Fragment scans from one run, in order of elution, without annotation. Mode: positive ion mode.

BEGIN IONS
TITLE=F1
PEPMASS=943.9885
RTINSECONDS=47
176.062 12
229.002 4
261.212 2
340.143 12
366.432 15
453.838 15
482.904 7
516.783 7
577.961 12
586.985 15
685.855 6
703.876 14
719.158 15
729.398 13
736.869 10
747.407 12
774.451 13
792.888 7
795.936 9
802.815 10
811.626 14
814.040 9
818.368 12
818.817 11
878.909 13
908.480 9
928.378 7
943.993 100
END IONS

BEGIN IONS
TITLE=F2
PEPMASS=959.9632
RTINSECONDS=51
184.021 5
428.178 5
432.926 31
507.842 29
608.965 33
638.834 25
646.823 60
677.006 29
694.581 28
719.956 27
729.810 39
732.895 29
735.945 19
737.288 26
757.182 31
767.809 35
786.601 30
821.394 16
874.622 24
948.845 19
959.967 100
END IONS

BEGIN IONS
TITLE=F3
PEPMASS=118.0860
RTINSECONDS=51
109.092 30
118.087 100
END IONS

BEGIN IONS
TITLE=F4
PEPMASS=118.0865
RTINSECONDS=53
116.959 17
117.054 15
118.085 100
118.108 18
END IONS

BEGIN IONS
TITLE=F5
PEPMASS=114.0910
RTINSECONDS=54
113.097 26
114.092 100
114.165 27
END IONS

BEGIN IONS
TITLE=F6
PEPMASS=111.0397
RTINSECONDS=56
87.003 46
96.009 68
99.015 100
END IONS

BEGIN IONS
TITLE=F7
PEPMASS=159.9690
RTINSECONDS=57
88.933 21
97.966 20
100.079 21
111.043 15
112.955 13
113.963 45
135.971 18
141.091 23
141.963 15
142.026 16
143.067 31
159.968 100
END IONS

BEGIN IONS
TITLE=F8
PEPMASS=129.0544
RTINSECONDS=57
98.512 100
END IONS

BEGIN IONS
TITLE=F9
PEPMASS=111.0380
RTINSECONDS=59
87.004 83
96.011 100
97.032 24
99.010 48
END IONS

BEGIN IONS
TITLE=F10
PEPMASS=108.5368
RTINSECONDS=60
87.007 49
89.505 46
97.515 44
98.513 100
99.014 75
100.228 30
END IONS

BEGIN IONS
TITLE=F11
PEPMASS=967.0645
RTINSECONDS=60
196.019 8
321.941 8
342.924 16
360.297 6
385.947 8
414.764 18
441.990 11
477.958 9
565.956 8
676.754 11
677.963 17
700.662 12
751.025 12
755.160 8
789.979 13
790.982 8
833.357 13
833.633 8
841.688 8
848.055 7
858.094 11
875.847 6
922.005 100
922.125 8
922.693 12
923.008 39
924.674 8
950.819 8
END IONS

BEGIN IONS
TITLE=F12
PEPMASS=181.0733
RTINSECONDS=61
79.052 38
95.965 38
97.970 28
97.992 38
107.947 44
122.949 40
123.052 46
135.084 40
139.966 51
141.961 55
153.958 23
158.976 36
159.969 100
162.003 21
163.901 20
164.962 33
177.982 46
END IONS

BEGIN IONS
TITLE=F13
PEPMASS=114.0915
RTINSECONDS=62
101.528 31
114.091 100
END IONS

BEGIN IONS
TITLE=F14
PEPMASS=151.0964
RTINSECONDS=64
133.945 100
END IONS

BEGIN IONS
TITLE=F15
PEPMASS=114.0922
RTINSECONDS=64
97.073 22
114.092 100
END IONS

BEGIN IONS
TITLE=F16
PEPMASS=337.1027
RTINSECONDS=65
120.080 28
170.954 33
182.993 35
184.078 32
203.034 35
224.953 27
260.050 4
313.057 4
321.071 21
337.104 100
END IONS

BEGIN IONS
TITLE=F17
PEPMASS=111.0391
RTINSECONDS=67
88.025 100
96.012 77
97.029 90
98.903 19
99.015 78
END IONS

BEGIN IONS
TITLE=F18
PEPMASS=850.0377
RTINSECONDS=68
83.022 30
188.072 33
237.086 31
247.004 31
266.926 20
308.956 15
338.927 16
431.943 12
440.007 19
460.976 22
501.052 24
543.943 22
543.984 31
563.953 25
584.036 27
590.854 23
655.982 16
678.819 14
761.319 15
807.995 100
808.977 18
809.107 21
810.007 17
814.380 9
820.951 15
828.155 23
847.998 12
850.046 35
END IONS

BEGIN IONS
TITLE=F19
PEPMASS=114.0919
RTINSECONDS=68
102.532 59
114.092 100
END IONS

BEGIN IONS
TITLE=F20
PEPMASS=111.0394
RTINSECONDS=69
79.019 69
87.004 43
88.026 48
99.013 100
99.029 56
105.016 38
END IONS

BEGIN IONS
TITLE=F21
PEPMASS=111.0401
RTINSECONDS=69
79.018 52
87.005 23
87.506 47
96.511 44
98.513 100
99.010 50
99.528 50
108.543 39
END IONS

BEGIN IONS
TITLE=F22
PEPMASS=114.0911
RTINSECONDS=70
96.973 13
114.091 100
END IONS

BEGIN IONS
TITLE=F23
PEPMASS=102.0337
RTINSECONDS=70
79.016 100
88.022 52
97.028 84
98.025 72
100.034 67
END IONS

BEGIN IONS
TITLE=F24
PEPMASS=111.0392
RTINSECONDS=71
78.000 51
87.004 79
96.010 28
97.028 48
99.013 100
END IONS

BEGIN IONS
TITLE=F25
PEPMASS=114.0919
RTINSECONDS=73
96.961 23
97.026 39
114.089 100
END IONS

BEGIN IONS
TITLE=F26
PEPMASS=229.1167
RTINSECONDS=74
98.899 23
99.083 23
113.963 13
118.087 18
118.104 27
135.116 19
149.062 17
159.970 24
175.153 18
183.114 34
185.123 16
209.966 12
211.109 20
212.132 19
229.115 100
END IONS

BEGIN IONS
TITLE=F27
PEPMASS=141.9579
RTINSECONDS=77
106.944 66
116.966 82
117.074 9
124.954 74
125.003 91
125.096 47
125.985 100
END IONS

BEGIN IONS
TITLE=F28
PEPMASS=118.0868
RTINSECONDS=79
116.964 22
118.065 44
118.085 100
END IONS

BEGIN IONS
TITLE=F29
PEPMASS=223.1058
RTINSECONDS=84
97.966 33
113.961 48
120.076 32
141.960 38
142.057 33
148.076 37
156.975 38
159.157 26
159.968 74
166.086 100
175.994 34
177.103 33
182.979 38
183.025 44
187.136 34
188.069 35
204.006 27
206.110 31
END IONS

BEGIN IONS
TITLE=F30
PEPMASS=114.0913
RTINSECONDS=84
113.054 9
114.031 16
114.058 12
114.091 100
END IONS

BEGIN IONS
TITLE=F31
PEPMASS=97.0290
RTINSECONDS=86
78.995 38
97.026 100
END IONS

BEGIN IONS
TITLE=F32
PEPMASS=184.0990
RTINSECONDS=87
84.959 31
97.970 30
102.969 23
113.966 27
114.967 36
123.077 21
125.987 33
126.032 35
130.962 22
131.972 65
138.065 27
140.043 27
141.958 32
142.966 42
145.904 35
148.975 29
153.059 37
155.975 25
157.089 39
158.956 21
159.930 52
159.970 100
160.970 34
162.054 20
162.991 31
167.098 33
170.045 21
177.977 27
END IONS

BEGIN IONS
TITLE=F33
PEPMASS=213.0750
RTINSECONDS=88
84.962 50
125.063 38
150.061 38
159.019 9
195.117 100
196.122 30
213.072 88
END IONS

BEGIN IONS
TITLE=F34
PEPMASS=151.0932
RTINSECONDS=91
89.060 67
113.961 55
114.969 54
126.043 27
132.001 39
132.978 39
134.969 46
135.102 100
END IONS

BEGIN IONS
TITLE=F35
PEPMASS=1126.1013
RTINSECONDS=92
188.072 100
189.067 20
190.076 22
205.099 99
206.095 45
208.112 26
237.150 21
389.964 19
460.907 20
507.058 28
545.979 17
675.972 17
678.000 17
687.182 22
705.447 27
711.829 17
867.869 19
921.086 19
922.016 47
923.023 18
936.474 18
944.033 16
944.998 20
972.691 21
975.949 16
1008.951 18
1105.334 22
1105.539 23
END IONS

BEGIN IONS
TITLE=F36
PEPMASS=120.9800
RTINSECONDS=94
84.960 100
93.066 82
102.033 26
120.977 61
END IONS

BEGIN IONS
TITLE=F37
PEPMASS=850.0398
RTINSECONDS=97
183.105 44
209.074 26
246.925 26
258.935 35
265.110 27
361.943 48
411.951 41
413.934 25
461.996 36
474.028 28
502.939 36
511.981 42
543.974 21
550.788 32
553.212 26
585.877 33
595.151 39
655.996 27
675.972 44
687.042 35
694.555 25
707.994 28
740.617 24
754.919 34
807.999 100
809.002 25
840.747 17
850.052 33
END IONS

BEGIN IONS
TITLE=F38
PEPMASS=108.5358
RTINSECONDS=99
90.954 13
96.004 29
97.515 31
98.332 12
98.407 11
98.511 100
98.557 5
END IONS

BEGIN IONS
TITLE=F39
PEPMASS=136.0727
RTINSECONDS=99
77.415 10
97.616 74
110.179 10
123.544 100
130.653 10
END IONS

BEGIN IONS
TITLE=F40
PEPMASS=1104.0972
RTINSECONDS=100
135.952 16
181.096 13
183.098 100
183.124 11
183.178 5
184.102 12
315.153 11
581.804 6
619.637 10
620.999 9
647.031 12
678.818 11
773.880 7
799.950 11
840.794 10
846.759 14
851.839 15
862.157 8
921.986 13
943.001 5
943.995 13
946.986 5
948.663 3
950.770 13
976.751 9
1008.819 8
1039.944 8
1060.520 9
END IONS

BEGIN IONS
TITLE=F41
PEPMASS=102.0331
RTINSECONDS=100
79.022 55
88.023 100
97.028 52
END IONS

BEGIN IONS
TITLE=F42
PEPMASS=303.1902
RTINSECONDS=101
98.056 41
113.067 51
115.084 43
115.101 59
116.071 100
123.121 55
166.951 41
172.059 73
199.054 29
214.897 47
228.145 43
239.196 30
265.768 11
266.841 31
267.056 30
285.182 59
303.186 45
END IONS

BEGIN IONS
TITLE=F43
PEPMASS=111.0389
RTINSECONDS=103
77.995 44
88.024 47
96.011 90
97.031 100
98.851 12
99.015 61
99.083 6
111.040 38
END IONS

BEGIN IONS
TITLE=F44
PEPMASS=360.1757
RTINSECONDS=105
105.034 28
114.090 28
119.078 13
156.074 24
163.076 100
164.074 24
167.085 34
169.098 12
176.105 40
176.979 25
199.180 30
242.148 26
249.927 36
265.020 15
273.034 34
289.066 28
292.034 15
325.177 24
335.204 35
END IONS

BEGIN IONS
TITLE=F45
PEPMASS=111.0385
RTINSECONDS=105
74.973 71
88.026 100
88.890 100
96.010 81
99.884 42
END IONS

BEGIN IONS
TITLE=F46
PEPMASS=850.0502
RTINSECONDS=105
183.097 54
256.125 50
290.944 51
293.919 50
337.947 65
430.844 32
468.935 43
500.918 39
540.900 31
543.956 43
549.198 36
551.993 48
563.979 37
567.750 43
617.003 37
636.049 37
675.968 38
677.007 35
695.992 40
723.204 41
725.724 37
763.200 31
808.001 100
808.575 31
808.976 35
809.011 39
847.939 30
850.055 55
END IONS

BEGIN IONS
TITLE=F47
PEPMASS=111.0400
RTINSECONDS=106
86.973 33
87.001 84
88.020 100
96.010 84
98.045 24
99.008 97
99.031 65
99.907 37
END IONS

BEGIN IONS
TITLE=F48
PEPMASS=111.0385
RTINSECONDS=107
87.005 92
96.008 72
97.028 100
99.012 74
111.038 72
END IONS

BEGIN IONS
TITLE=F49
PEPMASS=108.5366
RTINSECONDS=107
77.998 23
89.505 7
96.011 29
97.510 25
98.514 100
98.685 5
98.879 6
END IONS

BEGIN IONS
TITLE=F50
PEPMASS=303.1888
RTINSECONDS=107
111.118 28
113.059 100
116.067 25
117.069 32
121.036 27
163.070 27
173.094 25
175.035 21
181.048 25
189.126 30
209.114 17
221.064 38
235.021 34
239.193 27
243.024 34
249.142 36
262.927 28
264.046 38
285.165 24
286.291 20
303.190 67
END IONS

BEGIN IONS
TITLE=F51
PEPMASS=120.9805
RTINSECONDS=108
84.965 100
END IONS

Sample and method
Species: Homo sapiens
MS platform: maXis
Time: week 9
Method: C18 positive ESI, maXis Q-TOF
Material: skin swab, Foot
Clinical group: healthy
Treatment: personal products resumed
Project: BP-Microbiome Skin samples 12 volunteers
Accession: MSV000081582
